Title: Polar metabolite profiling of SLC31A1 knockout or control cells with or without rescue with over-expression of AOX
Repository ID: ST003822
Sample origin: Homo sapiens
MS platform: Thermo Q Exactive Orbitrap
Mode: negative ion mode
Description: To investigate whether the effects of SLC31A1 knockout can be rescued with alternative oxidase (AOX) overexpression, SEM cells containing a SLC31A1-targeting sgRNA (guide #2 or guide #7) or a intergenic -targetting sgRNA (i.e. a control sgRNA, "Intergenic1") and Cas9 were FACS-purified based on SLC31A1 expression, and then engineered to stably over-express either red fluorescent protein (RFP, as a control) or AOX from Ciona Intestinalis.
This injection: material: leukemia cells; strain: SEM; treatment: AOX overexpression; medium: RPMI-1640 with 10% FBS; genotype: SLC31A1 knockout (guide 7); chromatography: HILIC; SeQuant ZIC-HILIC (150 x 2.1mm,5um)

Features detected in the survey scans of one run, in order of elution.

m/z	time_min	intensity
267.073	8.18	2.2e5
333.063	8.18	1.9e5
311.052	8.18	1.9e5
250.029	8.18	1.8e5
281.471	8.18	1.3e5
418.996	8.18	1.2e5
290.069	8.18	1.1e5
333.028	8.18	1.1e5
374.055	8.18	1.0e5
350.079	8.18	1.0e5
371.066	8.18	9.2e4
363.075	8.18	9.1e4
350.055	8.18	8.7e4
389.053	8.18	8.4e4
437.105	8.18	8.1e4
357.031	8.18	7.6e4
139.985	8.21	1.6e6
201.041	8.21	5.3e5
253.057	8.21	3.1e5
134.046	8.21	2.2e5
187.025	8.21	1.7e5
126.020	8.21	1.6e5
112.999	8.21	1.6e5
383.065	8.21	1.4e5
367.089	8.21	1.2e5
377.054	8.21	9.8e4
546.959	8.21	8.0e4
315.056	8.21	7.9e4
151.004	8.23	1.1e6
232.055	8.23	4.4e5
327.058	8.23	3.6e5
163.018	8.23	3.2e5
141.019	8.23	2.7e5
90.028	8.23	2.2e5
120.999	8.23	2.1e5
141.980	8.23	1.9e5
318.065	8.23	1.7e5
433.081	8.23	1.5e5
325.042	8.23	1.4e5
515.089	8.23	1.4e5
276.073	8.23	1.3e5
96.971	8.23	1.3e5
350.041	8.23	1.2e5
330.022	8.23	8.3e4
291.009	8.23	8.1e4
275.089	8.23	7.8e4
134.987	8.26	3.0e5
201.982	8.26	2.8e5
123.009	8.26	2.5e5
423.079	8.26	2.0e5
148.033	8.26	1.5e5
114.056	8.26	1.4e5
135.041	8.26	1.4e5
118.030	8.26	1.4e5
411.097	8.26	1.4e5
349.040	8.26	1.4e5
162.969	8.26	1.1e5
139.040	8.26	1.1e5
334.090	8.26	1.0e5
361.041	8.26	9.7e4
245.126	8.26	8.1e4
135.035	8.28	7.0e5
163.032	8.28	3.0e5
239.004	8.28	1.6e5
563.950	8.28	1.4e5
307.067	8.28	1.4e5
375.075	8.28	1.3e5
366.075	8.28	1.0e5
72.017	8.28	1.0e5
241.036	8.28	9.2e4
275.078	8.28	7.6e4
342.096	8.28	7.5e4
112.988	8.31	6.0e5
125.024	8.31	3.8e5
372.023	8.31	2.2e5
158.994	8.31	1.8e5
200.998	8.31	1.7e5
173.046	8.31	1.3e5
227.202	8.31	1.2e5
171.067	8.31	9.8e4
326.074	8.31	9.2e4
352.071	8.31	8.2e4
71.014	8.33	1.5e6
201.052	8.33	4.0e5
76.970	8.33	3.8e5
134.989	8.33	3.1e5
72.993	8.33	2.8e5
264.073	8.33	2.8e5
193.008	8.33	2.4e5
86.025	8.33	2.4e5
262.057	8.33	1.8e5
467.084	8.33	1.5e5
140.035	8.33	1.3e5
417.067	8.33	1.2e5
277.038	8.33	1.2e5
321.028	8.33	1.2e5
421.080	8.33	1.2e5
252.034	8.33	1.1e5
212.057	8.33	9.6e4
350.080	8.33	9.3e4
373.017	8.33	9.1e4
221.067	8.33	9.1e4
297.047	8.33	8.1e4
226.040	8.33	7.9e4
250.065	8.33	7.6e4
409.079	8.33	7.6e4
108.004	8.36	2.0e5
145.051	8.36	1.9e5
161.036	8.36	1.9e5
166.054	8.36	1.5e5
135.020	8.36	1.4e5
593.101	8.36	1.4e5
84.009	8.36	1.3e5
237.062	8.38	7.6e5
145.009	8.38	1.3e6
198.986	8.38	1.4e5
185.987	8.38	1.3e5
317.051	8.38	1.0e5
347.026	8.38	8.4e4
487.096	8.38	7.7e4
112.988	8.41	5.8e5
234.062	8.41	3.2e5
279.072	8.41	2.4e5
233.067	8.41	1.8e5
497.094	8.41	1.3e5
495.079	8.41	1.0e5
143.072	8.41	1.0e5
301.057	8.41	9.3e4
150.002	8.41	9.3e4
291.009	8.41	7.8e4
353.091	8.41	7.6e4
257.982	8.43	1.5e6
350.976	8.43	9.2e4
395.047	8.43	8.9e4
395.020	8.43	7.4e4
371.020	8.43	1.4e6
231.063	8.43	3.8e5
165.096	8.43	3.5e5
157.124	8.43	3.2e5
255.992	8.43	3.1e5
233.031	8.43	2.6e5
159.030	8.43	1.8e5
145.034	8.43	1.8e5
100.012	8.43	1.7e5
402.014	8.43	1.6e5
463.110	8.43	1.5e5
165.055	8.43	1.5e5
378.067	8.43	1.5e5
121.041	8.43	1.2e5
269.031	8.43	1.1e5
237.125	8.43	1.0e5
284.041	8.43	7.9e4
316.068	8.43	7.8e4
203.020	8.46	1.2e6
168.013	8.46	1.2e6
291.072	8.46	7.6e5
308.098	8.46	5.5e5
369.086	8.46	4.0e5
187.023	8.46	2.6e5
196.055	8.46	2.3e5
269.014	8.46	1.9e5
368.090	8.46	1.7e5
345.068	8.46	1.6e5
304.068	8.46	1.5e5
343.034	8.46	1.5e5
280.029	8.46	1.5e5
167.005	8.46	1.2e5
294.084	8.46	1.2e5
451.023	8.46	1.1e5
222.992	8.46	9.4e4
369.046	8.46	8.8e4
247.094	8.46	7.9e4
224.996	8.46	7.5e4
339.118	8.48	1.0e5
145.062	8.48	3.9e5
319.079	8.48	2.0e5
124.988	8.48	1.1e5
371.030	8.48	1.1e5
303.466	8.48	9.3e4
356.084	8.48	8.1e4
382.984	8.48	7.9e4
145.009	8.51	1.2e6
145.009	8.51	1.1e6
144.968	8.51	5.6e5
364.057	8.51	5.6e5
357.068	8.51	5.1e5
353.071	8.51	4.2e5
331.088	8.51	4.0e5
91.022	8.51	3.8e5
218.031	8.51	3.2e5
329.073	8.51	2.9e5
193.036	8.51	2.6e5
123.062	8.51	2.5e5
136.040	8.51	2.3e5
212.003	8.51	2.1e5
126.020	8.51	2.1e5
373.045	8.51	2.0e5
277.145	8.51	1.6e5
289.057	8.51	1.4e5
152.996	8.51	1.3e5
86.025	8.51	1.2e5
440.095	8.51	1.2e5
319.031	8.51	1.1e5
246.062	8.51	1.1e5
371.047	8.51	8.9e4
271.058	8.51	8.8e4
513.087	8.51	8.2e4
461.114	8.51	8.0e4
411.078	8.51	7.5e4
155.001	8.53	1.0e6
153.031	8.53	1.9e5
383.986	8.53	1.9e5
148.033	8.53	1.9e5
228.000	8.53	1.8e5
355.034	8.53	1.5e5
123.056	8.53	1.4e5
293.069	8.53	1.4e5
135.072	8.53	1.3e5
112.004	8.53	1.1e5
144.031	8.53	9.5e4
215.020	8.53	9.3e4
438.095	8.53	9.2e4
233.155	8.53	8.9e4
395.065	8.53	8.9e4
469.102	8.53	8.8e4
325.024	8.53	8.3e4
255.062	8.53	8.0e4
130.051	8.56	1.4e6
112.988	8.56	7.8e5
165.035	8.56	7.7e5
143.108	8.56	3.1e5
98.025	8.56	2.9e5
221.031	8.56	2.1e5
74.025	8.56	1.8e5
422.144	8.56	1.2e5
428.097	8.56	1.1e5
230.987	8.56	1.0e5
173.046	8.56	9.6e4
367.090	8.56	8.4e4
489.088	8.56	8.2e4
423.115	8.56	8.2e4
377.054	8.56	7.8e4
241.218	8.56	7.8e4
163.074	8.58	6.6e5
439.149	8.58	6.0e5
154.062	8.58	4.5e5
333.047	8.58	4.1e5
383.065	8.58	3.6e5
383.047	8.58	3.6e5
369.004	8.58	3.5e5
144.968	8.58	3.5e5
439.091	8.58	3.2e5
419.064	8.58	3.0e5
164.985	8.58	2.9e5
381.085	8.58	2.9e5
351.093	8.58	2.3e5
116.035	8.58	2.2e5
207.051	8.58	2.1e5
93.035	8.58	2.0e5
338.045	8.58	1.9e5
199.991	8.58	1.8e5
292.072	8.58	1.5e5
408.060	8.58	1.4e5
382.066	8.58	1.3e5
389.053	8.58	1.3e5
129.092	8.58	1.3e5
401.058	8.58	1.2e5
162.013	8.58	1.1e5
381.049	8.58	1.1e5
242.176	8.58	9.6e4
134.989	8.58	9.2e4
397.080	8.58	9.2e4
380.065	8.58	9.1e4
84.009	8.58	9.0e4
418.069	8.58	8.9e4
276.988	8.58	8.4e4
380.091	8.60	9.3e4
461.075	8.61	5.6e5
223.046	8.61	2.7e5
193.008	8.61	2.3e5
151.051	8.61	2.2e5
242.080	8.61	1.8e5
331.556	8.61	1.4e5
197.978	8.61	1.4e5
130.999	8.61	1.2e5
199.025	8.61	1.1e5
241.036	8.61	8.4e4
465.069	8.61	8.2e4
402.118	8.61	7.7e4
238.979	8.61	7.5e4
664.120	8.63	6.9e5
263.002	8.63	1.8e5
437.081	8.63	9.5e4
171.007	8.63	4.1e5
102.020	8.63	3.7e5
363.057	8.63	3.6e5
92.048	8.63	1.3e5
448.123	8.63	1.2e5
163.061	8.63	1.1e5
251.078	8.63	8.4e4
513.121	8.63	7.7e4
318.097	8.65	3.0e5
119.035	8.66	1.1e6
353.993	8.66	6.9e5
76.970	8.66	4.0e5
665.124	8.66	2.0e5
135.056	8.66	2.0e5
256.096	8.66	1.5e5
322.981	8.66	1.1e5
278.999	8.66	8.5e4
319.049	8.68	1.2e6
348.063	8.68	1.1e6
347.044	8.68	6.8e5
340.061	8.68	4.9e5
189.004	8.68	4.8e5
449.075	8.68	4.4e5
266.060	8.68	3.2e5
246.034	8.68	3.2e5
110.025	8.68	2.8e5
405.068	8.68	2.7e5
379.070	8.68	2.2e5
318.052	8.68	2.2e5
346.047	8.68	2.1e5
361.022	8.68	2.1e5
290.100	8.68	1.7e5
411.079	8.68	1.6e5
229.083	8.68	1.6e5
445.101	8.68	1.5e5
462.079	8.68	1.5e5
454.057	8.68	1.5e5
523.074	8.68	1.5e5
408.087	8.68	1.4e5
445.077	8.68	1.3e5
407.065	8.68	1.3e5
374.081	8.68	1.2e5
379.051	8.68	1.2e5
322.051	8.68	1.2e5
524.079	8.68	1.1e5
408.116	8.68	1.1e5
294.055	8.68	1.1e5
422.065	8.68	9.3e4
448.080	8.70	8.3e4
86.000	8.71	9.8e5
343.043	8.71	6.1e5
366.069	8.71	4.1e5
219.176	8.71	3.9e5
432.129	8.71	3.7e5
256.236	8.71	2.3e5
391.053	8.71	2.2e5
73.029	8.71	2.2e5
381.107	8.71	1.7e5
174.998	8.73	7.1e5
126.003	8.73	6.9e5
322.022	8.73	4.2e5
271.004	8.73	3.6e5
263.041	8.73	3.5e5
619.100	8.73	2.3e5
460.078	8.73	2.2e5
413.094	8.73	1.9e5
321.082	8.73	1.8e5
608.161	8.76	3.5e5
456.088	8.76	3.3e5
383.066	8.76	2.3e5
454.158	8.76	2.1e5
86.001	8.78	1.4e6
375.003	8.78	8.1e5
393.014	8.78	5.3e5
421.061	8.78	4.6e5
234.992	8.78	3.6e5
395.084	8.78	3.5e5
226.018	8.78	3.3e5
182.010	8.81	9.2e5
332.076	8.81	6.5e5
277.944	8.81	2.8e5
539.125	8.81	2.5e5
334.047	8.83	2.6e5
307.049	8.83	1.5e5
535.075	8.83	1.4e5
335.043	8.83	9.1e5
175.315	8.83	8.7e5
73.029	8.83	6.0e5
272.089	8.83	5.5e5
471.071	8.83	5.2e5
365.037	8.83	4.7e5
262.065	8.83	3.3e5
440.105	8.83	2.9e5
351.022	8.85	1.5e5
351.103	8.85	1.4e5
264.073	8.86	5.2e5
429.049	8.86	2.8e5
367.090	8.86	2.7e5
131.035	8.88	1.2e6
467.109	8.88	3.7e5
549.059	8.88	3.7e5
437.021	8.88	3.1e5
230.067	8.88	3.1e5
308.099	8.88	2.9e5
693.124	8.90	1.1e5
678.141	8.90	9.4e4
155.000	8.90	9.2e5
